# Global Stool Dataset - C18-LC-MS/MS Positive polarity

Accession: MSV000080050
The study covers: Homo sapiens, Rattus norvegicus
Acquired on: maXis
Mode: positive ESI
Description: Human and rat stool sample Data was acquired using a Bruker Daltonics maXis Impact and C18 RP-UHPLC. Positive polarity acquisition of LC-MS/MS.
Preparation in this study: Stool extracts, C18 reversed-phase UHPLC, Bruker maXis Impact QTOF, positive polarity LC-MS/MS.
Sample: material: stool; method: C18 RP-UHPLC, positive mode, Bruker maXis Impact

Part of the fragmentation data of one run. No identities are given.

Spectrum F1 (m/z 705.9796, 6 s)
705.981 [9999], 602.021 [7548], 644.007 [3750], 622.025 [3562], 689.996 [2358], 685.973 [2170], 293.958 [1933], 87.090 [1675], 603.027 [1675], 645.009 [1650], 535.787 [1604], 154.983 [1579], 163.013 [1579], 533.209 [1556], 582.030 [1462], 583.019 [1439], 342.192 [1391], 576.183 [1391], 414.895 [1321], 472.346 [1297], 605.170 [1297], 649.760 [1273]

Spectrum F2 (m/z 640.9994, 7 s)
602.027 [9999], 603.023 [2773], 582.006 [2717], 538.012 [2185], 316.942 [2044], 622.046 [1988], 415.332 [1932], 309.959 [1904], 250.002 [1848], 323.231 [1793], 247.904 [1709], 518.002 [1681], 519.403 [1681], 602.459 [1681], 617.983 [1681], 453.042 [1653], 130.084 [1540], 382.418 [1540], 390.387 [1540], 632.999 [1540], 207.984 [1484], 590.717 [1484]

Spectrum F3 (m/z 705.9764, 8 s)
705.979 [9999], 602.021 [9433], 644.004 [4826], 622.024 [2905], 85.965 [2020], 603.029 [1994], 562.012 [1871], 688.005 [1871], 697.977 [1847], 537.994 [1699], 685.971 [1675], 667.988 [1576], 403.034 [1478], 313.061 [1452], 147.068 [1428], 591.969 [1355], 461.968 [1330], 489.946 [1280], 358.230 [1232], 544.863 [1232], 596.500 [1232], 521.019 [1207]

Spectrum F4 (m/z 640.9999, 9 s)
602.023 [9999], 603.028 [6083], 419.361 [3298], 286.938 [3247], 349.973 [2990], 517.926 [2990], 538.013 [2783], 352.015 [2732], 416.970 [2732], 332.936 [2680], 562.015 [2680], 444.853 [2578], 539.946 [2578], 282.894 [2527], 319.190 [2474], 407.810 [2474], 286.981 [2423], 356.197 [2423], 540.013 [2423], 472.298 [2370], 282.917 [2319], 455.970 [2319]

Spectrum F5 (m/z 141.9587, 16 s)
95.061 [9999], 96.068 [5688], 84.961 [1749], 123.056 [1084], 97.076 [643], 81.046 [493], 98.073 [441], 124.058 [418], 107.119 [396], 98.093 [374], 119.984 [366], 98.967 [321], 109.043 [299], 114.015 [276], 97.967 [269], 139.001 [239]

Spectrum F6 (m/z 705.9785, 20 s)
705.982 [9999], 602.023 [7358], 690.006 [4499], 582.013 [3239], 84.958 [3176], 688.014 [2751], 657.980 [2707], 603.024 [2239], 685.976 [2175], 562.017 [1813], 378.107 [1727], 541.805 [1727], 622.023 [1705], 517.995 [1599], 142.088 [1471], 163.063 [1471], 224.017 [1450], 477.995 [1450], 553.839 [1407], 644.013 [1407], 476.403 [1322], 605.415 [1322]

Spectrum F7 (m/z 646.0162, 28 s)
644.006 [9999], 311.171 [1062], 338.974 [981], 442.362 [914], 353.946 [820], 481.502 [806], 97.027 [793], 488.297 [766], 616.881 [766], 474.777 [739], 391.971 [699], 606.888 [659], 644.112 [632], 646.013 [632], 461.268 [618], 363.195 [605], 539.960 [605], 569.177 [605], 605.405 [578], 378.877 [565], 283.121 [551], 498.844 [551]

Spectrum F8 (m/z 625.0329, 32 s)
622.029 [9999], 623.031 [3410], 540.005 [1389], 477.987 [676], 393.970 [575], 558.015 [550], 541.006 [466], 455.986 [455], 475.992 [404], 351.961 [255], 413.977 [241], 331.955 [239], 415.971 [223]

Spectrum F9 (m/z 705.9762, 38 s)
705.973 [9999], 602.018 [8920], 644.019 [2898], 685.968 [2539], 622.036 [2135], 540.003 [2068], 517.989 [1753], 498.010 [1730], 84.958 [1595], 603.032 [1550], 299.953 [1528], 476.988 [1505], 583.025 [1505], 395.024 [1461], 392.653 [1438], 571.970 [1438], 453.466 [1393], 403.118 [1326], 691.013 [1326], 516.819 [1304], 391.987 [1258], 500.337 [1258]

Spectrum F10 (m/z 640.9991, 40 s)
602.024 [9999], 603.026 [2942], 438.094 [2070], 582.008 [1870], 501.753 [1745], 477.988 [1721], 162.019 [1671], 478.027 [1546], 622.034 [1521], 476.026 [1471], 463.294 [1446], 540.002 [1446], 311.956 [1372], 422.927 [1346], 475.830 [1346], 250.031 [1322], 347.901 [1272], 435.240 [1272], 562.000 [1272], 315.200 [1222], 582.042 [1222], 598.921 [1222]

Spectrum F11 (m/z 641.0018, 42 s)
602.024 [9999], 603.017 [5014], 540.005 [2829], 518.005 [2573], 339.007 [2251], 163.948 [2090], 331.950 [1865], 348.005 [1736], 87.996 [1704], 308.917 [1704], 516.869 [1704], 584.183 [1672], 204.970 [1639], 297.192 [1608], 459.493 [1608], 519.032 [1608], 521.975 [1608], 582.002 [1576], 438.307 [1543], 199.980 [1479], 437.974 [1479], 455.980 [1446]

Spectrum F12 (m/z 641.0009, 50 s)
602.021 [9999], 582.014 [3506], 603.022 [2254], 618.967 [1985], 252.931 [1691], 637.978 [1666], 408.207 [1642], 286.907 [1593], 518.001 [1593], 455.988 [1544], 274.945 [1446], 413.986 [1446], 501.998 [1446], 503.250 [1446], 188.013 [1348], 327.017 [1348], 318.942 [1323], 331.213 [1274], 352.951 [1250], 479.472 [1250], 522.061 [1250], 468.925 [1225]

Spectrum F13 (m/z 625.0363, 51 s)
622.028 [9999], 623.031 [3391], 540.006 [1604], 477.989 [498], 558.015 [491], 475.994 [438], 541.008 [409], 393.969 [364], 413.975 [355], 455.986 [332], 289.943 [300], 331.953 [244], 415.972 [242]

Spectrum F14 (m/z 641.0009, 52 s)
602.020 [9999], 603.029 [3051], 455.990 [2961], 393.974 [2688], 582.007 [2235], 622.020 [2175], 394.049 [1872], 164.011 [1843], 429.132 [1843], 531.145 [1843], 351.027 [1722], 475.033 [1601], 514.936 [1601], 188.013 [1481], 519.969 [1481], 637.963 [1481], 477.997 [1420], 341.200 [1360], 229.981 [1329], 512.795 [1329], 310.957 [1299], 410.029 [1299]

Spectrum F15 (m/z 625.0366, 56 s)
622.028 [9999], 623.030 [3535], 540.005 [1752], 477.988 [660], 558.015 [508], 541.007 [413], 475.993 [412], 393.970 [398], 415.971 [357], 455.985 [322], 413.976 [289], 331.952 [272], 351.958 [272], 289.943 [248], 269.937 [203]

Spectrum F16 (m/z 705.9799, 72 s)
705.979 [9999], 602.022 [8730], 644.008 [4365], 622.029 [2693], 597.943 [2419], 645.001 [2070], 186.115 [1820], 582.010 [1795], 488.895 [1721], 639.659 [1595], 685.970 [1595], 464.347 [1571], 455.997 [1496], 245.914 [1421], 623.036 [1396], 401.862 [1372], 518.013 [1322], 366.005 [1296], 511.805 [1272], 309.364 [1222], 604.002 [1222], 704.415 [1222]

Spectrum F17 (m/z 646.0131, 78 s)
644.008 [9999], 602.018 [1387], 446.995 [966], 622.027 [966], 625.990 [952], 616.422 [924], 359.243 [868], 497.686 [868], 507.348 [854], 414.271 [840], 385.816 [826], 310.971 [784], 555.023 [784], 431.875 [770], 322.217 [756], 574.288 [728], 322.092 [700], 416.865 [672], 352.937 [658], 521.693 [644], 450.802 [630], 472.981 [630]

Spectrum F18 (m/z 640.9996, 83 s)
602.022 [9999], 603.036 [3601], 413.994 [2355], 541.997 [2132], 358.027 [1883], 435.908 [1855], 540.000 [1745], 562.015 [1745], 263.873 [1717], 373.978 [1717], 430.315 [1717], 622.021 [1717], 518.000 [1689], 579.435 [1689], 264.061 [1606], 500.311 [1523], 436.029 [1495], 448.416 [1495], 250.972 [1468], 293.944 [1468], 528.098 [1468], 558.475 [1468]

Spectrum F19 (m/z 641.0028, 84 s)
602.021 [9999], 455.990 [5244], 603.018 [3735], 582.019 [3584], 172.098 [3396], 601.948 [3396], 599.969 [2566], 433.442 [2529], 257.945 [2490], 622.025 [2490], 243.014 [2414], 391.983 [2414], 415.968 [2414], 509.868 [2340], 192.883 [2302], 437.533 [2302], 437.313 [2189], 583.040 [2189], 386.848 [2151], 228.974 [2113], 331.009 [2113], 507.729 [2075]

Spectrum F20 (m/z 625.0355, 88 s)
622.028 [9999], 623.030 [3608], 540.005 [1616], 477.989 [733], 558.015 [577], 393.970 [492], 541.008 [440], 475.993 [439], 455.985 [381], 413.975 [345], 331.953 [256], 415.972 [245], 289.943 [238]

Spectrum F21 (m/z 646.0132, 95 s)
644.009 [9999], 454.864 [1165], 558.931 [976], 172.093 [945], 564.506 [945], 644.097 [882], 316.932 [866], 341.229 [866], 382.928 [834], 495.100 [834], 465.900 [819], 354.878 [756], 355.178 [756], 310.951 [724], 625.021 [724], 331.957 [709], 436.934 [677], 498.423 [677], 601.966 [677], 510.044 [662], 517.741 [662], 544.748 [662]

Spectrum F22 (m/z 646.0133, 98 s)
644.009 [9999], 622.033 [1005], 568.068 [924], 415.968 [910], 646.017 [815], 370.878 [801], 434.880 [788], 474.994 [788], 184.954 [774], 468.547 [720], 500.058 [707], 394.400 [693], 579.148 [693], 406.871 [679], 262.960 [666], 382.123 [652], 487.116 [652], 534.808 [652], 573.969 [652], 518.886 [625], 584.736 [625], 602.040 [598]

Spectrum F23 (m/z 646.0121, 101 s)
644.010 [9999], 197.050 [953], 348.294 [891], 474.820 [803], 411.451 [778], 360.280 [765], 447.024 [740], 607.089 [740], 554.845 [702], 643.935 [690], 604.028 [677], 506.820 [652], 344.989 [627], 479.223 [615], 411.185 [590], 533.824 [565], 334.865 [552], 489.132 [539], 494.794 [539], 500.836 [539], 512.016 [539], 620.818 [527]

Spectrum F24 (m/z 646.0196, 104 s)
644.011 [9999], 446.499 [1560], 544.761 [1467], 459.395 [1422], 298.987 [1376], 330.904 [1354], 370.905 [1354], 290.021 [1330], 407.445 [1307], 412.824 [1307], 360.816 [1238], 436.843 [1216], 644.420 [1193], 524.941 [1147], 426.865 [1124], 420.963 [1055], 453.114 [1055], 490.809 [1055], 305.012 [1009], 622.017 [1009], 433.960 [963], 622.050 [963]

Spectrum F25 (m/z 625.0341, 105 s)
622.028 [9999], 623.031 [3657], 540.005 [1775], 477.988 [715], 393.970 [543], 558.016 [501], 475.993 [465], 413.975 [408], 455.986 [407], 541.006 [379], 331.953 [318], 415.972 [294], 289.944 [208], 373.962 [203]

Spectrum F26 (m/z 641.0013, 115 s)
602.020 [9999], 603.024 [3127], 622.041 [1692], 540.008 [1670], 339.234 [1627], 597.973 [1542], 498.987 [1499], 387.208 [1413], 455.999 [1349], 157.002 [1328], 481.826 [1328], 562.014 [1328], 114.921 [1285], 327.999 [1263], 329.178 [1263], 289.942 [1199], 469.873 [1199], 473.665 [1178], 582.019 [1178], 191.959 [1157], 461.990 [1135], 633.069 [1135]

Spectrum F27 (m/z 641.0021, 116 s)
602.021 [9999], 317.995 [3169], 491.823 [2517], 148.053 [2320], 117.097 [2287], 603.029 [2254], 602.596 [2026], 434.818 [1929], 456.000 [1929], 472.834 [1896], 350.048 [1830], 288.989 [1797], 372.883 [1797], 247.932 [1732], 435.971 [1699], 414.968 [1634], 297.977 [1535], 335.200 [1535], 500.329 [1535], 432.425 [1503], 422.797 [1471], 577.351 [1471]

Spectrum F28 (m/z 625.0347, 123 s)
622.028 [9999], 623.031 [3117], 540.005 [1405], 477.988 [669], 558.015 [506], 541.008 [471], 393.970 [440], 455.989 [346], 475.991 [331], 331.954 [319], 413.976 [257], 415.970 [216]

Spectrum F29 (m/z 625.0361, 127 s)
622.029 [9999], 623.031 [3220], 540.004 [1431], 558.013 [572], 477.989 [521], 455.988 [410], 541.006 [386], 475.991 [371], 393.969 [309], 331.953 [244], 415.971 [235], 413.976 [224], 559.018 [217]

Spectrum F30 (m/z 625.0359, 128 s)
622.028 [9999], 623.031 [3584], 540.004 [1542], 477.988 [674], 455.986 [430], 541.006 [426], 413.975 [423], 558.016 [416], 393.971 [381], 475.993 [367], 415.970 [310], 331.955 [291], 289.942 [225]

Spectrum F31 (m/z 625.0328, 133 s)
622.029 [9999], 623.031 [3462], 540.004 [1698], 477.987 [686], 558.015 [488], 455.985 [458], 475.991 [393], 331.953 [377], 541.008 [366], 393.971 [363], 413.975 [297], 351.960 [238], 415.970 [228]

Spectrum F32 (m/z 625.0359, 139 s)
622.029 [9999], 623.030 [3408], 540.004 [1368], 477.987 [663], 393.970 [468], 558.015 [430], 475.992 [413], 541.008 [381], 415.971 [304], 413.976 [303], 331.953 [290], 455.985 [278]

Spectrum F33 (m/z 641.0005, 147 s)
602.017 [9999], 603.028 [2165], 518.000 [1560], 444.875 [1321], 582.055 [1321], 582.019 [1229], 458.548 [1211], 562.003 [1211], 470.995 [1156], 612.943 [1138], 87.996 [1119], 328.997 [1119], 414.782 [1119], 374.851 [1083], 258.013 [1027], 446.680 [1009], 310.029 [972], 395.107 [972], 470.011 [972], 297.987 [954], 351.009 [954], 413.891 [954]

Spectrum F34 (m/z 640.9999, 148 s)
602.024 [9999], 582.013 [2163], 518.000 [1516], 562.004 [1460], 603.022 [1423], 630.436 [1238], 332.940 [1202], 337.932 [1183], 317.998 [1164], 330.998 [1164], 334.934 [1164], 353.969 [1146], 508.240 [1146], 637.965 [1146], 617.965 [1127], 447.941 [1091], 532.351 [1091], 463.889 [1053], 208.047 [1017], 243.107 [980], 88.076 [961], 189.021 [961]

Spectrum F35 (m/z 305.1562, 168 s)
305.156 [9999], 158.093 [1157], 202.949 [959], 87.970 [867], 175.072 [867], 105.978 [841], 133.131 [801], 217.941 [801], 202.881 [762], 186.916 [749], 160.033 [736], 240.976 [736], 293.035 [736], 293.103 [736], 207.973 [723], 182.982 [696], 221.936 [696], 173.102 [657], 198.863 [657], 271.924 [657], 164.017 [644], 182.096 [644]

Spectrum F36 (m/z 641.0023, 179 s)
602.021 [9999], 582.016 [2413], 539.998 [1905], 125.990 [1778], 332.947 [1670], 603.026 [1597], 393.969 [1525], 622.029 [1434], 97.991 [1361], 619.962 [1271], 641.006 [1271], 190.050 [1252], 623.060 [1198], 186.124 [1180], 264.055 [1161], 261.936 [1107], 107.053 [1053], 437.001 [1053], 475.913 [1053], 479.986 [1034], 540.053 [1034], 415.979 [1016]

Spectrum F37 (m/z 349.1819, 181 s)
349.179 [9999], 89.948 [1737], 157.079 [1545], 218.981 [1317], 96.935 [1240], 204.078 [1221], 133.083 [1183], 154.079 [1183], 299.937 [1183], 111.010 [1164], 267.923 [1126], 145.102 [1106], 185.075 [1106], 121.065 [1069], 260.966 [1069], 247.931 [1050], 268.933 [1050], 177.087 [1030], 216.994 [1030], 112.920 [1011], 269.929 [1011], 138.053 [973]

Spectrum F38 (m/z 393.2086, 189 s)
393.210 [9999], 329.172 [2195], 347.188 [1927], 183.109 [1787], 216.091 [1661], 297.992 [1567], 183.049 [1285], 134.069 [1191], 217.012 [1191], 133.968 [1175], 264.080 [1175], 243.963 [1113], 373.955 [1097], 149.024 [1050], 330.870 [1019], 249.129 [1003], 174.123 [972], 318.999 [972], 209.072 [956], 340.132 [956], 197.050 [940], 309.099 [940]

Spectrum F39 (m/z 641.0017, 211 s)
602.024 [9999], 582.018 [3049], 393.970 [2217], 622.047 [1802], 359.269 [1593], 218.970 [1571], 520.004 [1501], 355.901 [1478], 637.981 [1478], 454.144 [1455], 519.041 [1385], 328.994 [1339], 569.781 [1339], 631.025 [1339], 269.021 [1316], 465.415 [1316], 502.930 [1316], 617.962 [1316], 186.965 [1293], 482.507 [1293], 575.203 [1293], 252.047 [1271]

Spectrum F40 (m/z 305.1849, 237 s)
180.103 [9999], 138.091 [5712], 162.094 [3069], 124.076 [2866], 108.080 [2846], 121.087 [2805], 181.101 [2541], 217.166 [1950], 80.054 [1870], 167.099 [1769], 120.078 [1626], 175.862 [1565], 193.912 [1483], 111.980 [1423], 147.039 [1423], 153.024 [1423], 109.105 [1402], 110.100 [1382], 173.094 [1382], 248.120 [1362], 104.010 [1341], 203.085 [1321]

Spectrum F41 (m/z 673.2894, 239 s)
344.173 [9999], 673.290 [9975], 343.165 [4121], 548.206 [3591], 345.175 [3506], 469.259 [2729], 468.249 [1907], 470.256 [1894], 549.211 [1808], 167.104 [1107], 622.038 [1107], 325.150 [1058], 602.018 [1045], 346.174 [959], 559.181 [824], 528.020 [799], 591.022 [787], 174.087 [775], 187.069 [775], 263.183 [775], 319.034 [775], 499.946 [738]

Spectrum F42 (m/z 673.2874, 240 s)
673.289 [9999], 344.171 [7470], 343.167 [2541], 548.204 [2362], 469.254 [2292], 471.271 [1533], 345.172 [1478], 602.016 [1271], 494.273 [1022], 285.159 [981], 497.904 [967], 169.024 [953], 305.186 [912], 470.256 [884], 617.805 [884], 468.251 [870], 511.868 [856], 172.109 [842], 331.052 [842], 360.103 [842], 463.568 [842], 475.996 [829]

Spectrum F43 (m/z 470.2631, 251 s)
345.180 [9999], 470.264 [5576], 346.179 [2297], 180.103 [2114], 344.171 [1577], 166.090 [1315], 172.102 [1142], 271.150 [1097], 285.160 [1040], 126.090 [994], 286.168 [983], 158.103 [972], 303.167 [960], 167.099 [948], 369.238 [892], 93.067 [868], 161.134 [868], 98.977 [823], 130.084 [811], 153.093 [800], 163.991 [766], 227.147 [754]

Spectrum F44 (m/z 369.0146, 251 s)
247.928 [9999], 271.938 [9794], 325.319 [9174], 100.977 [9071], 355.945 [9071], 138.060 [8451], 127.993 [7626], 204.975 [7421], 246.974 [7114], 165.009 [7011], 307.993 [7011], 333.016 [7011], 209.130 [6801], 243.951 [6801], 296.947 [6801], 298.984 [6801], 164.075 [6699], 249.177 [6699], 353.237 [6699], 170.104 [6596], 187.118 [6596], 117.069 [6493]

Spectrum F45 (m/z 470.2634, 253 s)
345.179 [9999], 470.262 [4118], 346.183 [2380], 166.087 [1167], 344.174 [812], 285.159 [756], 272.153 [627], 194.085 [591], 173.137 [535], 303.171 [535], 269.187 [417], 328.164 [396], 273.154 [386], 172.096 [381], 106.072 [375], 205.110 [375], 406.755 [370], 325.147 [365], 183.023 [360], 319.958 [360], 330.163 [360], 199.152 [355]

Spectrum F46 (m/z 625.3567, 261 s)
622.028 [9999], 623.031 [3217], 540.004 [1304], 477.988 [552], 468.249 [449], 558.015 [408], 541.007 [402], 393.970 [317], 593.328 [312], 475.993 [301], 415.973 [280], 413.976 [262], 331.954 [238], 469.251 [232], 344.172 [215], 478.990 [204]

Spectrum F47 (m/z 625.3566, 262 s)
622.029 [9999], 623.031 [3181], 540.004 [1310], 468.247 [577], 477.988 [568], 558.012 [397], 475.993 [377], 593.330 [348], 541.009 [331], 331.953 [294], 393.968 [289], 455.988 [238], 413.976 [215], 415.968 [211]

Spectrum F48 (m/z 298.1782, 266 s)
285.158 [9999], 166.086 [6723], 174.899 [5756], 271.145 [5336], 171.031 [4707], 225.136 [4580], 213.139 [4538], 126.092 [4328], 273.156 [4284], 148.974 [3991], 212.127 [3908], 226.147 [3740], 272.151 [3740], 145.103 [3696], 124.994 [3235], 157.107 [3235], 105.068 [3110], 150.089 [3110], 152.070 [3066], 214.144 [3066], 180.105 [3025], 184.106 [2942]

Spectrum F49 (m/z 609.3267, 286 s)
180.102 [9999], 303.169 [1516], 164.071 [1222], 484.241 [1150], 181.105 [1111], 182.082 [1020], 304.174 [741], 485.243 [659], 287.139 [553], 257.142 [428], 399.717 [419], 141.111 [399], 138.095 [380], 317.145 [370], 508.191 [361], 256.103 [346], 539.263 [346], 367.075 [342], 139.071 [332], 227.108 [332], 447.176 [332], 146.098 [323]

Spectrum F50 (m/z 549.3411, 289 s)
300.183 [9999], 299.174 [3630], 499.257 [1997], 425.264 [1618], 301.186 [1515], 547.357 [1410], 445.454 [1279], 463.233 [1279], 345.189 [1031], 441.752 [1031], 481.245 [1018], 467.211 [1005], 251.060 [966], 465.223 [966], 493.245 [966], 433.174 [953], 124.083 [940], 429.234 [927], 113.966 [901], 373.160 [848], 407.187 [848], 193.099 [835]

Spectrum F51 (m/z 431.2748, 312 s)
431.274 [9999], 160.008 [2392], 235.175 [2059], 396.290 [1804], 175.145 [1666], 209.129 [1627], 414.312 [1588], 87.045 [1490], 124.114 [1490], 246.148 [1412], 145.103 [1391], 173.104 [1372], 271.171 [1372], 381.121 [1372], 389.225 [1352], 332.222 [1313], 197.131 [1294], 204.115 [1294], 161.134 [1274], 154.096 [1255], 317.223 [1255], 313.210 [1235]

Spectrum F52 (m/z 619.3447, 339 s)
315.167 [9999], 540.005 [9652], 202.084 [6635], 477.988 [4587], 558.015 [3410], 327.167 [3159], 619.344 [2229], 475.993 [2040], 393.971 [1948], 455.985 [1726], 413.977 [1711], 148.073 [1703], 331.953 [1463], 415.971 [1405], 316.170 [1357], 203.086 [994], 541.009 [988], 180.102 [884], 351.959 [846], 457.983 [776], 289.941 [746], 328.169 [694]

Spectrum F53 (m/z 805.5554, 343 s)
413.265 [9999], 414.269 [4111], 415.279 [3318], 416.286 [944], 431.275 [644], 432.282 [338]

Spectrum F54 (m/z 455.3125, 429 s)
455.311 [9999], 255.995 [1260], 297.229 [1163], 453.292 [1163], 292.933 [1066], 135.081 [1050], 308.104 [1050], 191.008 [1034], 236.066 [1034], 99.080 [1018], 187.077 [986], 135.001 [937], 371.874 [937], 189.160 [889], 351.154 [889], 355.213 [872], 131.086 [856], 316.112 [840], 335.191 [824], 201.140 [807], 336.260 [807], 373.244 [807]

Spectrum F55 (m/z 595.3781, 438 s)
595.379 [9999], 319.227 [967], 366.195 [678], 187.153 [669], 155.888 [651], 171.106 [642], 321.953 [615], 429.198 [615], 349.197 [588], 379.842 [588], 193.082 [579], 292.828 [579], 542.280 [543], 147.061 [533], 310.093 [524], 358.972 [506], 526.186 [506], 252.129 [488], 496.791 [488], 513.318 [488], 109.077 [479], 320.097 [479]

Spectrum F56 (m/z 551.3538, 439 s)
551.354 [9999], 98.975 [612], 465.254 [578], 347.954 [569], 348.881 [569], 361.134 [569], 464.798 [561], 314.879 [552], 257.169 [527], 368.665 [501], 326.881 [493], 471.120 [484], 91.053 [467], 143.071 [467], 164.922 [467], 270.140 [467], 287.174 [467], 294.241 [467], 405.253 [467], 434.271 [467], 275.120 [459], 287.149 [459]

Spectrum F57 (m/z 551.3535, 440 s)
551.353 [9999], 549.315 [685], 459.341 [667], 140.996 [649], 215.118 [613], 379.877 [613], 299.053 [577], 184.106 [568], 494.278 [568], 257.923 [559], 243.129 [550], 466.245 [532], 197.061 [514], 333.060 [514], 258.163 [496], 171.083 [487], 426.702 [487], 156.069 [478], 347.120 [478], 436.304 [478], 516.278 [478], 107.969 [469]

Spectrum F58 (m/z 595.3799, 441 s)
595.380 [9999], 130.093 [1286], 451.918 [1268], 385.149 [1250], 107.049 [1232], 319.180 [1213], 244.862 [1158], 226.937 [1121], 541.288 [1103], 252.117 [1084], 398.168 [1048], 175.053 [992], 134.071 [974], 234.876 [974], 213.096 [956], 454.233 [956], 139.997 [901], 408.333 [901], 559.760 [901], 569.254 [901], 115.964 [882], 150.070 [882]

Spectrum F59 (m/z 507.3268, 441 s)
507.327 [9999], 127.041 [1277], 125.068 [739], 251.170 [716], 160.975 [695], 200.096 [683], 256.269 [683], 310.233 [683], 407.185 [683], 147.118 [672], 213.134 [627], 294.201 [627], 437.168 [627], 256.963 [616], 278.149 [616], 345.233 [616], 180.063 [604], 455.985 [604], 158.924 [594], 355.156 [594], 414.762 [594], 218.076 [571]

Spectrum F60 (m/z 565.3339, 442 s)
565.333 [9999], 562.398 [2027], 242.067 [1217], 98.989 [1203], 206.951 [1105], 490.215 [1105], 563.371 [1049], 252.126 [1035], 395.187 [951], 529.356 [923], 357.227 [867], 470.792 [839], 263.203 [825], 268.913 [811], 461.213 [811], 351.948 [783], 236.892 [769], 272.157 [769], 293.073 [769], 238.114 [755], 276.891 [755], 439.282 [741]
